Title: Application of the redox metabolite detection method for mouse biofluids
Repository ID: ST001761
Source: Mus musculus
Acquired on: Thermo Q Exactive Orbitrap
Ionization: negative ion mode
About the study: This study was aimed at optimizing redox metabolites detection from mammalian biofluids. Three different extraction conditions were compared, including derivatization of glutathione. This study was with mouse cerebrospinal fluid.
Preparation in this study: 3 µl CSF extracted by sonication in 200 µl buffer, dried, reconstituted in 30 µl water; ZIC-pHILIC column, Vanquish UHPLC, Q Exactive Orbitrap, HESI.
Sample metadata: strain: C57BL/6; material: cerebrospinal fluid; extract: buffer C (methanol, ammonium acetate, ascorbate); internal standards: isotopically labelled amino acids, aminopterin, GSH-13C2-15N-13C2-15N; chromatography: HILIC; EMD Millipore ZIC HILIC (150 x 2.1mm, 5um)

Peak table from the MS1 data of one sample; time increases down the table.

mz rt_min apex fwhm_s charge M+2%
418.996 7.99 5.5e4 13 - -
229.000 7.99 5.2e4 9 - -
563.049 7.99 4.5e4 16 - -
171.066 7.99 4.5e4 13 - -
173.082 7.99 4.5e4 16 - -
351.055 7.99 3.9e4 9 - -
100.012 7.99 3.2e4 9 - -
387.066 7.99 2.9e4 10 - -
230.968 7.99 2.5e4 4 - -
244.985 7.99 2.2e4 4 - -
336.062 8.01 9.4e4 9 - -
228.000 8.02 2.4e5 22 - -
377.035 8.02 1.8e5 23 - -
135.024 8.02 1.7e5 10 - -
263.058 8.02 1.6e5 13 1 -
365.084 8.02 1.5e5 13 - -
211.001 8.02 9.6e4 15 - -
244.023 8.02 5.5e4 15 - -
153.031 8.02 5.3e4 6 - -
187.098 8.02 4.7e4 13 - -
329.073 8.02 4.4e4 6 - -
118.999 8.02 4.1e4 18 - -
311.051 8.02 4.0e4 10 - -
507.058 8.02 3.6e4 9 - -
345.075 8.02 3.6e4 9 - -
239.202 8.02 3.2e4 4 - -
590.060 8.02 3.0e4 21 - -
289.018 8.02 3.0e4 13 - -
379.003 8.02 2.9e4 3 - -
280.939 8.02 2.8e4 9 - -
334.090 8.02 2.5e4 6 - -
438.106 8.02 2.4e4 4 - -
249.025 8.04 8.0e4 21 - -
74.962 8.04 5.7e4 13 - -
325.059 8.04 3.9e4 4 - -
325.042 8.04 3.4e4 6 - -
315.034 8.06 1.4e5 24 - -
317.032 8.07 1.4e5 26 1 -
271.067 8.07 1.0e5 10 - -
133.015 8.07 9.7e4 81 - -
169.992 8.07 6.3e4 54 - -
170.028 8.07 5.5e4 12 - -
90.028 8.07 5.2e4 9 - -
287.039 8.07 4.4e4 12 - -
224.940 8.07 4.4e4 5 - -
405.029 8.07 3.7e4 20 - -
241.145 8.07 3.3e4 13 - -
423.040 8.07 2.7e4 3 - -
393.079 8.07 2.6e4 9 - -
270.252 8.07 2.6e4 3 - -
236.174 8.07 2.3e4 3 - -
263.041 8.07 2.2e4 4 - -
92.928 8.09 2.1e5 19 - -
132.868 8.09 2.0e5 30 - -
210.983 8.09 2.0e5 31 - -
343.052 8.09 1.7e5 12 1 -
308.067 8.09 1.4e5 13 1 39
116.983 8.09 1.3e5 57 - -
365.054 8.09 9.0e4 6 1 -
413.084 8.09 5.8e4 4 - -
161.026 8.09 5.7e4 10 - -
130.999 8.09 5.4e4 7 - -
330.021 8.09 4.1e4 12 - -
384.051 8.09 4.0e4 17 - -
238.007 8.09 3.9e4 12 - -
333.044 8.09 3.7e4 7 - -
330.047 8.09 3.4e4 4 - -
354.068 8.09 3.2e4 3 - -
302.026 8.09 3.1e4 6 - -
283.257 8.09 2.8e4 4 - -
239.140 8.09 2.4e4 4 - -
248.054 8.09 2.3e4 4 - -
192.989 8.12 2.1e5 16 - -
94.925 8.12 1.3e5 21 - -
282.055 8.12 1.3e5 9 - -
313.024 8.12 1.2e5 12 - -
293.049 8.12 1.0e5 9 - -
194.986 8.12 8.2e4 13 - -
145.004 8.12 7.3e4 17 - -
391.001 8.12 3.0e4 4 - -
534.069 8.12 2.7e4 4 - -
250.947 8.12 2.7e4 7 - -
228.987 8.12 2.7e4 3 - -
234.158 8.12 2.4e4 4 - -
259.046 8.12 2.4e4 4 - -
135.025 8.14 2.3e5 10 - -
315.057 8.14 1.4e5 8 - -
331.029 8.14 8.7e4 10 - -
245.043 8.14 5.7e4 3 - -
358.016 8.14 4.1e4 3 - -
406.014 8.14 3.3e4 8 - -
76.970 8.17 2.4e5 6 - -
182.988 8.17 2.3e5 13 - -
216.994 8.17 1.5e5 15 - -
326.073 8.17 4.1e4 8 - -
135.039 8.17 3.9e4 7 - -
155.035 8.17 3.1e4 6 - -
214.013 8.17 3.1e4 12 - -
339.075 8.17 2.7e4 4 - -
304.036 8.17 2.6e4 12 - -
352.069 8.19 5.0e4 15 - -
380.065 8.19 2.6e5 3 - -
162.839 8.19 2.5e5 19 - -
86.000 8.19 2.5e5 8 - -
362.054 8.19 2.5e5 3 - -
247.994 8.19 2.4e5 12 - -
197.987 8.19 2.1e5 170 - -
200.020 8.19 1.9e5 23 - -
380.052 8.19 1.9e5 3 - -
413.084 8.19 1.8e5 3 - -
351.038 8.19 1.8e5 14 - -
291.053 8.19 1.8e5 3 - -
138.020 8.19 1.5e5 92 - -
239.004 8.19 1.5e5 17 - -
158.994 8.19 1.2e5 21 - -
123.056 8.19 1.1e5 4 - -
96.978 8.19 1.1e5 27 - -
302.052 8.19 1.1e5 3 - -
306.986 8.19 1.1e5 3 - -
249.042 8.19 1.0e5 4 - -
305.033 8.19 8.8e4 5 - -
409.044 8.19 8.7e4 3 - -
164.836 8.19 8.7e4 19 - -
255.063 8.19 8.2e4 3 - -
273.073 8.19 7.7e4 15 - -
288.041 8.19 7.5e4 15 - -
350.054 8.19 7.3e4 19 - -
379.069 8.19 7.3e4 3 - -
316.036 8.19 7.1e4 4 - -
257.981 8.19 7.0e4 4 - -
156.030 8.19 7.0e4 21 - -
121.041 8.19 6.8e4 12 - -
378.049 8.19 6.2e4 4 - -
333.063 8.19 6.2e4 9 1 57
137.967 8.19 6.2e4 39 - -
233.011 8.19 6.1e4 3 - -
361.058 8.19 6.1e4 4 - -
305.015 8.19 5.7e4 9 - -
274.056 8.19 5.6e4 6 - -
246.057 8.19 5.2e4 4 - -
226.939 8.19 5.0e4 16 - -
290.099 8.19 4.9e4 3 - -
277.037 8.19 4.7e4 3 - -
230.067 8.19 4.5e4 4 - -
352.057 8.19 4.4e4 16 - -
332.063 8.19 4.2e4 5 - -
333.027 8.19 4.2e4 14 - -
319.048 8.19 4.1e4 6 - -
137.025 8.19 3.9e4 13 - -
309.174 8.19 3.5e4 4 - -
309.071 8.19 3.5e4 4 - -
407.063 8.19 3.4e4 3 - -
294.180 8.19 3.2e4 4 - -
259.046 8.19 3.0e4 8 - -
329.063 8.19 3.0e4 3 - -
269.879 8.19 2.9e4 4 - -
239.202 8.19 2.8e4 36 - -
313.004 8.19 2.8e4 6 - -
298.943 8.19 2.7e4 9 - -
242.221 8.19 2.7e4 26 - -
283.056 8.19 2.7e4 10 - -
367.051 8.19 2.5e4 4 - -
249.171 8.19 2.3e4 9 - -
272.089 8.19 2.2e4 6 - -
353.054 8.22 1.7e5 20 - -
145.022 8.22 1.6e5 17 - -
202.973 8.22 9.6e4 12 - -
145.062 8.22 7.3e4 8 - -
144.998 8.22 6.1e4 6 - -
145.034 8.22 6.0e4 12 - -
303.034 8.22 5.7e4 9 - -
305.953 8.22 4.3e4 11 - -
376.100 8.22 3.5e4 5 - -
100.012 8.22 3.3e4 9 - -
561.080 8.22 3.1e4 5 - -
299.044 8.22 2.9e4 6 - -
307.950 8.22 2.9e4 8 - -
316.981 8.22 2.5e4 8 - -
374.014 8.22 2.4e4 3 - -
318.037 8.22 2.4e4 5 - -
270.252 8.22 2.3e4 8 - -
371.047 8.24 8.9e4 15 - -
461.020 8.24 6.1e4 9 - -
92.022 8.24 4.7e4 42 - -
179.989 8.24 4.1e4 15 - -
204.970 8.24 3.9e4 9 - -
428.095 8.24 3.6e4 17 - -
346.031 8.24 3.2e4 11 - -
201.114 8.24 2.9e4 20 - -
199.134 8.24 2.9e4 6 - -
290.069 8.24 2.7e4 8 - -
234.158 8.24 2.4e4 5 - -
256.045 8.24 2.3e4 8 - -
367.015 8.26 3.2e4 9 - -
334.059 8.27 1.9e5 12 1 -
318.064 8.27 1.6e5 15 - -
249.991 8.27 8.9e4 11 - -
322.047 8.27 8.1e4 18 - -
312.172 8.27 4.7e4 3 - -
359.023 8.27 3.9e4 8 - -
